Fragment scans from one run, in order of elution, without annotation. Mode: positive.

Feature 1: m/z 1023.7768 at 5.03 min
190.130 (4), 233.148 (3), 274.197 (3), 281.778 (3), 289.174 (3), 343.108 (3), 350.706 (3), 369.147 (4), 370.965 (3), 371.160 (100), 372.164 (24), 373.159 (15), 388.146 (3), 389.172 (4), 439.166 (3), 497.268 (5), 513.818 (3), 617.317 (3), 648.402 (3), 689.882 (3), 693.378 (3), 697.351 (16), 698.351 (3), 698.400 (3), 699.346 (5), 701.442 (4), 702.420 (3), 720.344 (3)

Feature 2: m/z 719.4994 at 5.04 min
135.050 (4), 170.115 (3), 238.945 (3), 288.718 (4), 313.245 (3), 349.177 (4), 364.151 (6), 371.162 (100), 372.166 (18), 409.167 (6), 412.199 (4), 418.310 (4), 430.275 (4), 431.299 (3), 555.742 (4), 605.430 (3), 616.136 (3), 622.291 (4), 633.423 (4), 634.438 (4), 645.320 (3), 676.466 (11), 677.475 (4), 686.459 (4), 692.409 (3), 715.392 (3), 717.472 (9), 719.492 (6)

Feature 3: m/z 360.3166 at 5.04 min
73.875 (42), 100.031 (38), 113.056 (44), 131.082 (43), 139.061 (56), 140.049 (56), 140.143 (50), 141.061 (54), 148.988 (38), 152.057 (44), 166.067 (44), 167.077 (38), 175.156 (47), 180.083 (39), 192.083 (45), 196.089 (40), 233.118 (51), 247.157 (55), 262.118 (54), 263.185 (40), 279.105 (38), 295.092 (43), 301.095 (45), 317.050 (46), 317.172 (48), 340.239 (48), 352.703 (48), 353.694 (100)

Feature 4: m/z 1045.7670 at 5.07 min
193.094 (10), 240.152 (8), 246.085 (9), 261.181 (10), 350.262 (8), 351.183 (8), 357.150 (9), 367.108 (9), 370.076 (8), 371.161 (100), 372.163 (45), 373.173 (9), 389.166 (8), 527.165 (10), 540.295 (9), 564.351 (9), 637.232 (10), 709.383 (9), 715.864 (9), 719.337 (99), 719.533 (8), 720.338 (44), 721.348 (13), 722.345 (10), 751.260 (8), 755.209 (8), 797.809 (8), 926.347 (9)

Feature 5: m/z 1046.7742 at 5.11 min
196.017 (8), 287.145 (9), 314.077 (9), 323.127 (9), 328.126 (7), 333.221 (10), 371.161 (47), 372.167 (22), 373.169 (8), 386.177 (8), 504.211 (9), 519.133 (8), 525.171 (8), 706.318 (7), 715.369 (8), 717.340 (10), 717.852 (10), 719.335 (100), 720.338 (34), 720.584 (8), 721.170 (7), 721.338 (25), 722.332 (19), 723.980 (8), 731.313 (10), 980.900 (9), 1021.562 (12), 1042.510 (11)

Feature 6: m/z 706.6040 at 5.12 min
195.051 (11), 205.153 (11), 246.129 (13), 275.035 (11), 357.143 (16), 357.206 (12), 371.162 (23), 389.175 (12), 419.230 (28), 428.295 (22), 437.250 (14), 442.514 (11), 444.269 (11), 445.268 (14), 462.270 (15), 480.280 (25), 506.285 (14), 543.126 (11), 577.704 (11), 619.409 (54), 620.416 (32), 621.397 (11), 662.454 (100), 663.455 (61), 664.457 (18), 672.861 (11), 704.383 (17), 704.427 (36)

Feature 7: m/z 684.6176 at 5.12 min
125.151 (11), 129.079 (12), 201.068 (33), 227.046 (41), 276.233 (14), 284.188 (11), 338.264 (20), 354.279 (13), 357.149 (17), 371.163 (100), 372.165 (40), 404.231 (14), 406.248 (22), 407.231 (37), 425.250 (20), 442.273 (30), 443.277 (15), 450.240 (13), 468.260 (10), 561.401 (12), 612.421 (12), 630.424 (15), 631.432 (17), 649.440 (15), 666.474 (10), 667.461 (14), 681.348 (19), 682.433 (16)

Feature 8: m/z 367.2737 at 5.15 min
145.100 (6), 159.007 (8), 168.991 (7), 171.008 (13), 185.027 (7), 189.163 (7), 197.024 (6), 209.057 (7), 212.216 (7), 231.187 (9), 242.781 (7), 266.147 (6), 288.962 (6), 293.216 (8), 309.187 (7), 327.128 (6), 327.195 (100), 328.200 (30), 329.200 (10), 330.191 (9), 345.142 (6), 345.209 (97), 346.211 (12), 347.217 (11), 359.715 (10), 364.991 (6), 365.237 (7), 365.265 (7)

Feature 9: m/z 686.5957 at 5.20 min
123.076 (3), 150.044 (3), 201.069 (5), 219.074 (3), 266.989 (3), 276.229 (4), 294.244 (5), 301.275 (3), 317.171 (4), 338.266 (10), 342.821 (4), 349.183 (3), 352.251 (3), 354.266 (3), 355.260 (3), 357.161 (4), 371.160 (100), 372.161 (18), 373.164 (5), 389.174 (9), 404.163 (3), 407.238 (3), 425.283 (3), 602.442 (3), 648.432 (5), 662.339 (3), 665.438 (3), 684.458 (12)

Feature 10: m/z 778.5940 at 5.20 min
125.060 (64), 150.054 (57), 151.074 (61), 232.159 (64), 242.149 (54), 279.199 (65), 315.200 (51), 360.138 (49), 367.185 (59), 371.164 (70), 373.161 (62), 383.153 (75), 387.152 (60), 416.177 (49), 420.185 (49), 451.682 (73), 455.229 (55), 462.291 (54), 468.213 (56), 485.272 (51), 537.741 (54), 581.310 (100), 623.464 (56), 690.306 (52), 698.450 (70), 758.374 (54), 774.992 (55), 776.435 (78)

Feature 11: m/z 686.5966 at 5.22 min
106.091 (4), 200.221 (4), 201.068 (4), 227.039 (4), 276.217 (4), 288.039 (5), 327.182 (4), 338.262 (20), 339.269 (6), 357.145 (9), 361.729 (5), 365.220 (4), 368.269 (6), 370.180 (4), 370.276 (4), 371.162 (100), 371.253 (5), 372.166 (22), 372.747 (5), 373.164 (8), 375.209 (5), 377.278 (4), 407.231 (5), 408.217 (5), 552.356 (5), 631.459 (5), 672.340 (8), 684.459 (32)

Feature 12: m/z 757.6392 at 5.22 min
111.047 (30), 154.121 (40), 186.145 (25), 188.052 (38), 231.063 (26), 260.167 (31), 261.172 (26), 338.269 (65), 365.075 (27), 371.161 (60), 439.149 (66), 440.144 (38), 441.300 (46), 463.109 (29), 464.233 (27), 496.271 (34), 595.818 (31), 680.404 (41), 689.402 (32), 696.190 (32), 713.300 (33), 715.325 (45), 724.402 (36), 731.330 (100), 732.328 (35), 749.343 (34), 755.133 (31), 755.470 (27)

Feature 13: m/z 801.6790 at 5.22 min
173.129 (65), 205.073 (50), 211.081 (68), 220.127 (61), 337.174 (59), 348.173 (61), 371.161 (100), 373.153 (66), 383.234 (50), 403.180 (54), 409.296 (66), 415.722 (69), 417.310 (65), 453.197 (58), 487.234 (65), 495.220 (54), 513.233 (54), 557.329 (58), 562.301 (70), 575.759 (54), 612.324 (65), 631.839 (50), 658.429 (50), 680.403 (57), 732.384 (54), 765.977 (54), 768.482 (55), 798.503 (70)

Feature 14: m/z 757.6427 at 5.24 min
138.089 (22), 154.122 (25), 186.149 (30), 230.159 (26), 338.262 (58), 371.162 (46), 441.290 (24), 541.323 (23), 680.424 (32), 692.608 (22), 698.439 (28), 713.318 (65), 714.310 (37), 714.361 (27), 715.308 (44), 718.433 (22), 721.407 (25), 723.825 (22), 724.411 (41), 725.430 (30), 731.326 (100), 732.333 (72), 733.326 (31), 734.339 (24), 735.337 (27), 737.341 (25), 749.339 (46), 750.340 (38)

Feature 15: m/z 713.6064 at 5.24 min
105.069 (16), 123.120 (20), 151.067 (20), 263.172 (19), 283.179 (16), 307.213 (16), 310.184 (18), 332.077 (18), 349.175 (29), 351.172 (20), 363.263 (18), 371.164 (100), 371.207 (17), 379.228 (18), 387.136 (34), 399.197 (16), 405.165 (19), 406.176 (18), 407.185 (16), 552.276 (16), 553.273 (18), 569.452 (34), 570.418 (16), 596.717 (20), 670.370 (20), 696.904 (21), 709.498 (19), 710.419 (19)

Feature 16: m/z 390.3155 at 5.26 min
140.105 (7), 154.122 (8), 183.117 (6), 198.011 (7), 261.223 (6), 311.164 (7), 311.199 (6), 315.185 (6), 335.265 (8), 344.255 (6), 349.179 (100), 350.183 (22), 351.189 (6), 367.189 (19), 369.176 (7), 372.150 (6), 376.223 (6), 377.231 (6), 388.319 (6)

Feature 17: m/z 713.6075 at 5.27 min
136.916 (18), 169.166 (18), 170.157 (18), 172.078 (20), 232.972 (20), 295.159 (20), 309.182 (29), 325.220 (20), 331.175 (19), 349.175 (30), 364.213 (23), 371.157 (100), 372.172 (46), 385.185 (19), 387.132 (28), 388.160 (17), 392.728 (18), 405.171 (20), 407.178 (20), 423.185 (18), 439.159 (21), 489.992 (26), 542.296 (21), 605.577 (23), 636.897 (23), 666.918 (18), 697.456 (17), 711.427 (18)

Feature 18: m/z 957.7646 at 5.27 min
156.142 (14), 233.170 (16), 267.171 (15), 275.173 (17), 275.200 (18), 290.133 (15), 355.298 (15), 371.160 (37), 490.203 (15), 597.466 (19), 613.349 (20), 625.359 (15), 629.371 (15), 629.820 (20), 654.386 (21), 665.356 (17), 784.439 (15), 797.501 (15), 805.908 (20), 864.325 (24), 913.521 (100), 914.529 (37), 915.515 (30), 916.518 (22), 917.521 (25), 955.449 (17), 955.617 (58), 957.766 (15)

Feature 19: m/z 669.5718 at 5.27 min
120.924 (49), 122.019 (60), 147.114 (62), 242.152 (55), 270.242 (77), 294.202 (59), 338.265 (100), 339.286 (53), 341.150 (51), 349.182 (53), 351.180 (56), 352.242 (81), 356.236 (50), 376.162 (49), 410.239 (51), 437.222 (65), 440.218 (69), 451.703 (63), 496.670 (52), 504.783 (100), 537.773 (51), 610.789 (55), 632.330 (58), 635.256 (60), 636.370 (49), 649.935 (51), 652.174 (57), 667.401 (60)

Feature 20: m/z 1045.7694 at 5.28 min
158.965 (8), 216.198 (13), 282.711 (8), 289.182 (8), 306.158 (11), 335.058 (8), 338.273 (11), 371.162 (59), 372.165 (21), 373.196 (8), 375.159 (11), 389.175 (8), 593.363 (9), 680.415 (8), 706.906 (10), 715.513 (9), 718.350 (9), 719.341 (100), 720.337 (29), 721.335 (18), 722.363 (8), 722.439 (8), 733.335 (8), 831.403 (8), 834.493 (10), 1000.215 (9), 1041.567 (9), 1043.661 (9)

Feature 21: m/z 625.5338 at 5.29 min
148.122 (56), 183.114 (60), 199.093 (59), 208.102 (62), 237.131 (71), 248.124 (63), 269.100 (60), 286.245 (68), 303.049 (63), 310.178 (71), 310.241 (76), 311.245 (97), 318.657 (65), 321.163 (89), 323.195 (86), 338.263 (100), 339.656 (75), 371.151 (67), 425.669 (78), 429.141 (59), 540.768 (81), 546.423 (59), 571.227 (60), 580.227 (65), 592.287 (70), 604.569 (78), 608.097 (71), 622.421 (89)

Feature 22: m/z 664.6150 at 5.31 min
172.042 (30), 177.108 (26), 224.939 (26), 228.135 (28), 228.282 (27), 233.194 (26), 283.816 (25), 286.073 (31), 310.040 (27), 313.098 (25), 335.171 (24), 338.265 (100), 339.159 (61), 339.272 (39), 345.205 (25), 353.245 (24), 371.162 (24), 383.148 (23), 391.207 (23), 412.248 (23), 467.057 (23), 481.313 (24), 496.794 (31), 510.297 (26), 549.078 (34), 647.423 (31), 649.838 (29), 657.372 (26)

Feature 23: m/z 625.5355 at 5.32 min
152.074 (51), 260.118 (54), 277.141 (51), 278.922 (67), 287.149 (49), 298.146 (56), 305.145 (58), 310.179 (58), 338.274 (100), 371.130 (61), 371.163 (81), 384.661 (54), 405.701 (60), 423.221 (50), 441.819 (56), 450.722 (63), 461.299 (52), 491.384 (56), 494.309 (56), 550.216 (57), 560.307 (50), 563.345 (58), 563.817 (57), 608.278 (50), 616.922 (51), 622.361 (52), 623.376 (63), 623.926 (70)

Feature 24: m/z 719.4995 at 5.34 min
199.144 (7), 204.089 (6), 242.009 (6), 319.226 (6), 328.270 (6), 338.187 (6), 340.261 (7), 349.172 (11), 352.258 (8), 371.163 (100), 371.205 (7), 372.164 (37), 373.161 (16), 405.268 (7), 408.310 (6), 437.358 (6), 465.231 (8), 544.220 (7), 625.049 (6), 642.261 (6), 659.440 (7), 662.090 (6), 680.421 (21), 690.002 (7), 698.442 (6), 699.435 (7), 703.401 (11), 716.453 (6)

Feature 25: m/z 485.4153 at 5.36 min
134.094 (14), 227.135 (7), 273.189 (9), 285.088 (7), 365.143 (62), 366.144 (11), 371.158 (23), 372.164 (8), 383.154 (64), 401.165 (100), 402.167 (7), 406.168 (32), 414.763 (8), 416.274 (8), 419.172 (53), 420.172 (10), 424.182 (50), 425.187 (10), 437.188 (40), 442.191 (71), 443.201 (16), 447.194 (12), 460.141 (7), 460.206 (14), 461.168 (19), 465.210 (15), 467.237 (9), 479.185 (18)

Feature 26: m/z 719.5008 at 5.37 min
131.088 (5), 133.101 (5), 194.094 (4), 229.158 (4), 240.115 (4), 244.131 (6), 261.139 (7), 285.152 (6), 313.214 (5), 371.161 (100), 372.166 (23), 373.159 (9), 383.156 (5), 388.245 (5), 402.129 (4), 404.243 (7), 407.189 (5), 430.261 (6), 440.185 (5), 520.280 (5), 523.745 (5), 619.980 (6), 635.481 (4), 636.394 (6), 674.457 (6), 680.418 (8), 696.038 (6), 713.396 (5)

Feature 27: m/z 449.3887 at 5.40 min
111.061 (12), 120.079 (13), 228.210 (13), 273.982 (14), 337.176 (18), 338.260 (12), 365.146 (83), 366.147 (25), 367.146 (12), 371.164 (34), 374.149 (15), 383.154 (58), 383.655 (12), 384.158 (24), 389.183 (13), 392.166 (23), 392.684 (14), 401.167 (100), 402.183 (24), 402.976 (12), 403.163 (17), 403.664 (15), 406.181 (17), 419.175 (57), 419.246 (12), 420.176 (38), 424.190 (16), 442.192 (19)

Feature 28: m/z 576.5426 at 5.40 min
121.071 (72), 127.035 (64), 147.082 (80), 149.092 (66), 156.949 (70), 161.062 (72), 165.130 (69), 189.053 (75), 263.115 (66), 277.214 (91), 291.107 (84), 371.161 (66), 372.239 (91), 383.652 (100), 410.743 (69), 438.738 (70), 439.171 (95), 440.144 (80), 447.265 (83), 477.671 (69), 496.209 (70), 502.801 (75), 509.431 (70), 521.175 (66), 531.112 (66), 555.335 (73), 559.388 (100), 574.821 (69)

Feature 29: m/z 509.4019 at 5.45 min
157.063 (71), 158.954 (60), 161.016 (63), 164.068 (64), 215.174 (66), 248.111 (79), 251.054 (77), 288.738 (63), 299.057 (63), 336.808 (73), 361.698 (67), 371.161 (97), 380.104 (79), 380.170 (64), 401.171 (100), 420.195 (67), 440.142 (67), 441.237 (66), 452.184 (67), 454.714 (61), 466.110 (61), 466.205 (61), 479.175 (66), 480.134 (63), 482.172 (61), 486.140 (60), 500.241 (63), 507.286 (67)

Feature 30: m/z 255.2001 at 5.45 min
84.108 (29), 100.991 (28), 133.100 (27), 145.016 (71), 149.131 (40), 152.061 (30), 163.026 (34), 170.061 (40), 177.041 (30), 180.150 (27), 189.040 (100), 189.168 (28), 197.112 (32), 198.207 (31), 205.154 (59), 207.058 (28), 208.186 (44), 213.924 (27), 217.193 (28), 220.179 (69), 221.185 (31), 225.069 (45), 226.097 (31), 233.071 (98), 233.130 (91), 236.044 (31), 239.145 (27), 242.137 (35)

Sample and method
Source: Cyanobacteria
MS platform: maXis
Preparation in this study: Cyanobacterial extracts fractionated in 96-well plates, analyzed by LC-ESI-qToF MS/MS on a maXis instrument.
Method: LC-ESI-qToF MS/MS, maXis
Data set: Cyanobacteria
